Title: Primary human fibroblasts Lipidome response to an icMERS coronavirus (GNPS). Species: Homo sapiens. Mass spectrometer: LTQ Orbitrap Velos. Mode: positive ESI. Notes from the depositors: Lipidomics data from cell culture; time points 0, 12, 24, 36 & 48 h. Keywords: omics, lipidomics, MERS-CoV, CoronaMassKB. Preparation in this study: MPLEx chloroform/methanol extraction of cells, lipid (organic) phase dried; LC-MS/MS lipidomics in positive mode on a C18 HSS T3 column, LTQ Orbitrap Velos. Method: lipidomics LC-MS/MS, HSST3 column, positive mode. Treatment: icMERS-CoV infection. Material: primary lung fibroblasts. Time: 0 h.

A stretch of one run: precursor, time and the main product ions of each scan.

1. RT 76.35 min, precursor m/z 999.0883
95.085/3, 106.880/2, 109.101/7, 182.812/2, 208.127/2, 256.786/2, 279.754/2, 286.745/2, 329.757/2, 400.101/3, 487.324/2, 526.135/2, 828.076/2, 999.091/100

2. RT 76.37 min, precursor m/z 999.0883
491.438/5, 564.685/4, 630.568/5, 646.877/8, 674.852/7, 686.887/5, 687.584/4, 701.964/8, 714.886/8, 715.729/4, 726.865/5, 728.873/9, 730.945/6, 733.932/6, 743.714/4, 745.106/4, 747.657/8, 866.868/5, 868.972/4, 901.237/5, 926.132/6, 937.485/6, 939.283/9, 940.049/11, 941.902/8, 954.107/7, 955.126/6, 963.307/7, 964.244/21, 965.187/7, 966.607/8, 967.394/10, 971.458/6, 978.829/8, 981.047/43, 982.199/100

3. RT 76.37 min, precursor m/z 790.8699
184.073/20, 185.076/3, 300.325/100, 338.377/17, 790.879/18

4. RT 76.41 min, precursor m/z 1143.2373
372.275/2, 381.369/2, 408.444/2, 569.910/2, 636.775/2, 639.365/2, 664.855/2, 718.537/2, 775.157/2, 806.042/2, 820.120/2, 832.937/2, 861.909/2, 871.938/3, 891.705/3, 955.758/2, 968.790/2, 974.064/2, 987.062/2, 1041.155/2, 1069.937/3, 1071.442/2, 1081.069/3, 1083.238/6, 1084.135/6, 1085.367/6, 1097.386/2, 1098.212/2, 1099.302/2, 1100.190/1, 1101.321/2, 1106.908/2, 1108.321/2, 1125.284/38, 1126.268/6, 1143.247/100

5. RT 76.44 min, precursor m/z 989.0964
97.101/100, 129.828/67, 131.098/76, 194.023/55, 227.226/56, 273.323/54, 433.308/61, 496.930/57, 534.921/60, 537.802/93, 661.006/67, 750.963/66, 896.092/72, 970.042/58

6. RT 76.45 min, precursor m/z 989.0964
899.187/3, 904.481/5, 929.008/4, 930.211/5, 943.089/4, 953.989/4, 956.959/4, 959.804/4, 966.795/6, 970.939/27, 972.107/100, 972.866/4

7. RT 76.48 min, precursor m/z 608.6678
296.393/19, 352.477/25, 590.820/100, 591.762/31

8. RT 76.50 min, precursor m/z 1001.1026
485.408/8, 534.875/4, 568.788/42, 614.806/7, 615.612/4, 632.670/13, 633.900/4, 658.913/4, 672.878/4, 689.028/4, 804.870/4, 824.634/4, 829.079/7, 846.129/4, 846.981/6, 869.881/8, 903.571/10, 938.005/6, 939.338/4, 941.169/13, 941.915/7, 943.067/15, 955.561/6, 959.055/5, 960.008/8, 963.622/5, 965.013/8, 966.192/10, 967.040/4, 971.225/4, 974.088/4, 978.489/5, 983.101/83, 984.162/100, 984.957/9, 985.592/5

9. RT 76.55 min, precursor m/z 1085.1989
278.233/6, 352.428/6, 367.397/5, 519.429/5, 562.594/6, 564.895/6, 577.222/5, 698.824/6, 729.917/5, 731.930/6, 786.134/6, 801.920/6, 824.946/5, 832.255/7, 832.944/13, 868.913/5, 896.983/6, 938.608/6, 967.890/6, 983.719/10, 990.224/9, 999.679/5, 1007.947/6, 1025.985/5, 1029.452/11, 1040.020/5, 1041.893/5, 1047.574/8, 1049.182/19, 1050.229/51, 1053.358/5, 1058.364/9, 1067.258/95, 1068.382/100, 1069.374/12, 1076.266/5

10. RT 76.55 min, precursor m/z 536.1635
147.065/5, 149.044/58, 167.055/15, 221.084/11, 223.063/11, 225.042/5, 239.094/6, 281.050/70, 299.061/100, 326.965/7, 341.016/9, 344.975/24, 359.027/15, 415.035/37, 417.856/4, 476.870/3

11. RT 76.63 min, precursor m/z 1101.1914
106.883/33, 138.035/20, 198.784/18, 201.127/100, 208.848/21, 235.922/24, 303.838/20, 324.174/23, 346.763/23, 575.836/25, 748.904/25, 765.694/19

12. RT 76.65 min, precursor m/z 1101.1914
1083.189/5, 1084.311/100, 1085.073/6

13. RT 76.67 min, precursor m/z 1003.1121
106.880/38, 184.072/100, 204.930/37, 254.712/38, 272.243/57, 378.798/38, 401.752/36, 406.775/41, 412.210/32, 528.456/36, 533.037/37, 592.445/35, 645.136/39, 719.131/36, 864.840/41, 949.312/37, 983.358/37

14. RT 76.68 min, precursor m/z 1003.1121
264.200/7, 379.344/4, 407.227/5, 430.486/8, 435.337/10, 446.342/4, 451.441/5, 516.592/4, 538.461/4, 576.661/4, 596.897/6, 615.849/5, 673.824/4, 678.927/5, 687.854/9, 708.911/11, 731.038/8, 735.216/5, 781.923/4, 802.851/4, 842.077/5, 875.617/4, 912.633/10, 918.786/5, 941.829/8, 942.905/6, 943.860/10, 946.164/9, 949.297/6, 961.326/5, 963.538/9, 967.980/8, 974.965/10, 985.400/100, 986.339/42, 987.336/5

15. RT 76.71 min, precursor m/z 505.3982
123.135/4, 151.186/6, 213.166/4, 223.227/4, 281.094/13, 283.091/16, 341.233/4, 343.144/5, 357.414/3, 361.298/5, 364.843/4, 379.376/5, 417.187/7, 419.999/4, 429.423/4, 431.349/3, 435.321/3, 444.817/4, 445.917/9, 446.853/4, 449.434/3, 461.368/3, 462.492/6, 463.478/3, 469.482/6, 470.446/3, 487.460/100, 488.456/34, 489.132/12, 497.154/29

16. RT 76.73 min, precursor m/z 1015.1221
206.107/6, 365.403/8, 393.167/7, 461.846/6, 510.512/8, 527.443/7, 628.724/8, 652.872/10, 659.799/5, 687.763/17, 714.917/6, 719.116/6, 743.993/6, 761.892/7, 777.007/25, 799.791/8, 802.679/7, 815.713/9, 819.750/7, 861.372/8, 869.655/8, 887.854/7, 897.237/13, 913.127/6, 919.529/9, 943.227/10, 953.204/9, 954.160/7, 955.470/16, 956.152/10, 969.341/7, 979.144/13, 980.224/17, 985.943/13, 997.140/100, 998.226/98

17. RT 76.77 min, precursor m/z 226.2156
72.087/10, 86.114/45, 100.116/38, 123.153/9, 136.136/5, 140.175/3, 141.051/30, 150.107/28, 152.151/4, 154.134/4, 155.191/8, 166.098/57, 167.206/100, 168.206/4, 169.092/4, 180.161/6, 184.188/6, 193.206/3, 198.157/3, 208.112/34, 209.231/20

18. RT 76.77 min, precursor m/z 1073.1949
124.166/75, 184.902/87, 185.803/93, 325.016/81, 390.761/100, 466.441/77, 542.843/73, 589.253/85, 708.795/85, 834.821/81, 881.553/87, 1039.024/83

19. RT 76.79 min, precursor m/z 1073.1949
371.450/7, 466.356/5, 523.533/6, 535.601/7, 550.314/5, 717.536/6, 774.881/10, 787.722/5, 789.871/5, 813.832/6, 821.535/6, 842.884/10, 891.210/5, 900.931/5, 904.579/6, 924.948/4, 929.315/4, 931.057/5, 937.266/6, 938.203/4, 947.022/7, 955.884/6, 960.952/9, 975.345/8, 985.181/11, 1010.476/7, 1013.009/8, 1013.942/23, 1014.971/12, 1028.178/5, 1030.011/5, 1037.145/8, 1038.118/5, 1055.183/72, 1056.235/100, 1057.084/14

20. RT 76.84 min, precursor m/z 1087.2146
381.124/7, 509.460/11, 536.632/6, 587.378/10, 603.708/12, 607.276/11, 652.507/8, 717.677/7, 718.771/11, 762.107/8, 765.004/6, 773.794/7, 782.631/8, 801.415/6, 819.807/14, 840.451/7, 898.527/9, 918.946/11, 942.976/6, 969.075/6, 1000.149/16, 1009.702/14, 1027.088/37, 1028.061/20, 1029.010/9, 1030.137/8, 1038.707/7, 1043.951/7, 1049.351/15, 1051.593/8, 1052.214/7, 1056.816/9, 1058.096/7, 1069.142/77, 1070.101/100, 1078.728/29

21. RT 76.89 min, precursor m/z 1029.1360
239.149/4, 596.750/9, 617.855/3, 704.952/3, 886.197/4, 944.034/3, 966.564/3, 970.945/5, 993.012/4, 997.055/4, 1010.596/14, 1011.385/44, 1012.236/100, 1013.320/3

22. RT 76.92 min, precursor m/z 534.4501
235.194/4, 385.269/7, 403.376/4, 421.393/5, 447.421/8, 449.271/4, 458.342/4, 472.512/4, 473.739/7, 474.460/24, 476.445/21, 477.373/4, 490.542/8, 491.454/5, 498.414/11, 499.396/20, 516.580/100, 517.389/44, 518.315/13

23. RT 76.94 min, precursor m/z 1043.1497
319.086/4, 427.273/5, 476.169/7, 518.531/4, 527.287/7, 538.805/9, 540.701/6, 639.714/4, 658.757/10, 675.957/6, 687.645/13, 716.128/13, 721.903/9, 733.616/4, 745.251/6, 773.862/6, 800.826/7, 810.974/7, 902.064/5, 905.396/8, 937.253/5, 955.478/5, 958.199/12, 970.362/17, 981.319/5, 982.629/10, 983.382/23, 984.134/6, 985.300/9, 999.140/9, 1000.945/9, 1005.329/6, 1008.268/6, 1013.237/8, 1025.194/95, 1026.266/100

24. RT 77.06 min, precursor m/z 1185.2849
312.356/9, 476.432/9, 521.845/9, 548.549/8, 567.669/11, 632.934/15, 638.635/11, 651.674/9, 693.788/9, 725.943/14, 829.232/10, 833.037/12, 849.869/9, 855.186/10, 859.071/16, 871.749/10, 954.393/12, 961.051/10, 1023.397/19, 1068.422/11, 1097.158/13, 1100.649/8, 1106.385/15, 1123.786/11, 1125.098/29, 1126.016/27, 1128.377/10, 1130.161/11, 1135.246/13, 1140.859/24, 1146.187/10, 1150.438/15, 1153.511/16, 1158.635/9, 1167.613/100, 1168.510/86

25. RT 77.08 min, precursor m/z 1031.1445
310.098/6, 415.344/6, 459.787/5, 465.693/8, 512.703/5, 568.006/6, 606.421/8, 629.832/12, 633.758/6, 668.644/12, 679.639/6, 680.753/6, 705.974/6, 717.546/5, 720.876/6, 725.831/10, 734.812/6, 746.676/6, 747.594/7, 749.738/8, 754.859/5, 791.009/6, 798.934/8, 814.042/6, 917.742/12, 923.129/5, 941.623/12, 971.912/8, 983.792/11, 987.896/14, 999.112/11, 1003.290/8, 1013.197/62, 1014.148/100, 1015.286/7, 1022.675/7

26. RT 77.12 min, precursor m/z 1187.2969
414.168/9, 577.678/12, 608.656/25, 616.718/8, 748.884/10, 792.904/9, 800.885/12, 806.932/9, 811.769/13, 822.885/8, 839.076/8, 903.699/8, 910.193/11, 941.277/9, 984.966/11, 991.137/15, 993.377/12, 1013.151/9, 1024.892/16, 1055.965/11, 1101.368/9, 1103.057/27, 1118.442/10, 1123.672/14, 1127.144/47, 1128.034/8, 1148.541/14, 1151.347/10, 1153.485/13, 1155.285/23, 1159.399/10, 1160.471/15, 1169.590/100, 1170.515/39, 1171.660/11, 1178.597/21

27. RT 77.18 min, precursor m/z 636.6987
324.371/17, 352.432/17, 618.832/100, 619.789/28

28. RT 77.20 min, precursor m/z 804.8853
125.000/5, 184.073/100, 296.330/8, 300.325/16, 356.388/26, 786.888/4, 804.894/32

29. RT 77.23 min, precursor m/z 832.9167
146.981/3, 184.073/100, 272.291/5, 282.314/7, 300.325/48, 324.364/4, 328.358/6, 338.377/78, 355.070/3, 356.390/6, 649.514/5, 744.829/7, 814.895/4, 832.924/95

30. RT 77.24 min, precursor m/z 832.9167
183.994/5, 281.031/5, 282.265/5, 300.314/100, 300.977/6, 328.409/4, 338.383/13, 355.048/8, 356.126/5, 576.660/3, 702.937/3, 744.941/5, 773.591/6, 774.845/4, 814.982/12, 815.815/14

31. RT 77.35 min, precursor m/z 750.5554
184.016/6, 282.296/29, 310.340/6, 361.369/23, 364.305/49, 365.396/11, 370.434/6, 387.343/29, 390.395/76, 392.429/21, 479.586/7, 480.524/7, 549.125/8, 549.803/21, 550.745/9, 576.782/14, 577.746/56, 578.775/35, 579.752/57, 580.803/15, 594.543/6, 595.798/11, 596.801/8, 605.261/10, 626.758/16, 652.629/8, 674.569/6, 690.680/28, 692.577/8, 706.227/9, 707.849/15, 714.826/11, 715.959/7, 732.135/30, 732.869/100, 733.750/39

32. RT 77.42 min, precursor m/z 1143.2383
466.537/6, 520.650/6, 552.625/6, 606.705/12, 694.916/8, 754.805/11, 760.925/15, 761.903/11, 785.105/6, 787.606/8, 804.961/17, 807.544/9, 821.022/14, 843.187/6, 843.966/6, 871.933/7, 875.147/8, 891.719/22, 896.019/9, 910.168/6, 953.258/9, 965.710/6, 1003.280/13, 1031.041/9, 1046.264/12, 1087.076/6, 1098.298/7, 1100.391/6, 1101.380/6, 1107.051/10, 1107.658/6, 1108.441/7, 1116.452/9, 1125.392/42, 1126.353/100, 1127.501/8

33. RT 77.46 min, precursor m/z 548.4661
264.291/7, 277.311/4, 290.278/4, 295.210/4, 305.241/5, 308.375/6, 311.354/4, 341.390/9, 352.156/4, 361.303/8, 362.356/8, 380.259/5, 418.287/6, 421.754/5, 447.454/4, 448.496/6, 450.485/4, 463.308/5, 464.506/5, 471.360/21, 475.484/83, 488.500/21, 489.444/14, 490.447/16, 491.749/4, 504.585/7, 505.500/9, 506.562/7, 507.421/5, 512.578/8, 513.444/7, 519.570/4, 530.470/100, 531.481/68, 532.679/9, 540.066/7

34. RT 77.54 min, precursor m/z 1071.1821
365.158/4, 715.765/7, 732.885/4, 802.930/3, 902.270/3, 945.108/4, 969.184/4, 1008.135/5, 1010.321/4, 1011.053/4, 1013.608/5, 1027.563/6, 1035.324/5, 1036.305/7, 1052.257/6, 1053.276/33, 1054.338/100

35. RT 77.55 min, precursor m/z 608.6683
590.800/100, 591.791/35

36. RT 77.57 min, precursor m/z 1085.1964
279.183/6, 397.413/6, 521.432/6, 698.860/15, 748.862/7, 753.917/8, 764.687/7, 776.010/9, 788.591/8, 790.694/6, 798.989/12, 799.749/9, 801.797/11, 803.220/7, 813.277/8, 829.689/10, 832.642/22, 833.919/11, 843.941/8, 885.677/8, 897.766/7, 909.026/9, 924.875/9, 956.036/8, 972.124/8, 999.120/7, 1026.391/15, 1027.466/16, 1039.465/7, 1042.498/10, 1047.896/8, 1050.419/30, 1053.175/7, 1067.264/86, 1068.199/100, 1076.537/6

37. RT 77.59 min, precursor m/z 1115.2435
336.362/5, 440.689/13, 478.715/6, 487.462/12, 541.676/11, 550.508/7, 635.522/5, 681.260/6, 760.975/7, 767.878/5, 791.983/25, 804.633/7, 808.145/9, 850.803/5, 863.532/6, 869.205/11, 878.031/7, 931.643/20, 949.544/14, 959.988/13, 981.158/13, 1017.546/20, 1018.339/6, 1026.207/14, 1030.432/6, 1031.462/10, 1056.682/8, 1059.930/9, 1070.432/10, 1079.225/5, 1080.518/5, 1085.648/9, 1097.294/100, 1097.936/10, 1098.627/8, 1106.632/7

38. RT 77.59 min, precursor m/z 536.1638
147.065/5, 149.044/57, 167.055/14, 221.084/10, 223.063/9, 225.042/5, 239.094/7, 281.050/69, 299.061/100, 326.964/7, 341.017/9, 344.975/25, 359.027/16, 415.035/37, 417.855/6, 476.868/4

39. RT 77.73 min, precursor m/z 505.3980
191.139/4, 221.074/5, 281.131/7, 282.106/5, 283.098/7, 342.227/3, 343.101/4, 354.892/5, 363.407/3, 417.312/5, 431.315/3, 443.383/5, 445.396/19, 447.382/5, 459.495/3, 461.467/3, 469.523/18, 470.313/4, 487.456/100, 488.310/16, 489.030/7, 496.985/16

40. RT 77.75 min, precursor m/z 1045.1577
323.153/5, 499.405/6, 573.544/7, 578.834/6, 579.504/7, 620.625/6, 627.626/6, 644.708/5, 745.716/6, 783.494/6, 841.467/8, 843.997/6, 855.140/8, 872.061/6, 874.967/8, 882.392/7, 888.941/6, 894.870/7, 899.610/8, 933.595/7, 939.486/11, 948.216/6, 951.184/6, 960.713/14, 970.684/6, 985.133/37, 987.021/13, 988.581/11, 1003.093/7, 1005.832/10, 1009.014/11, 1009.925/10, 1013.252/6, 1017.825/8, 1027.174/59, 1028.245/100
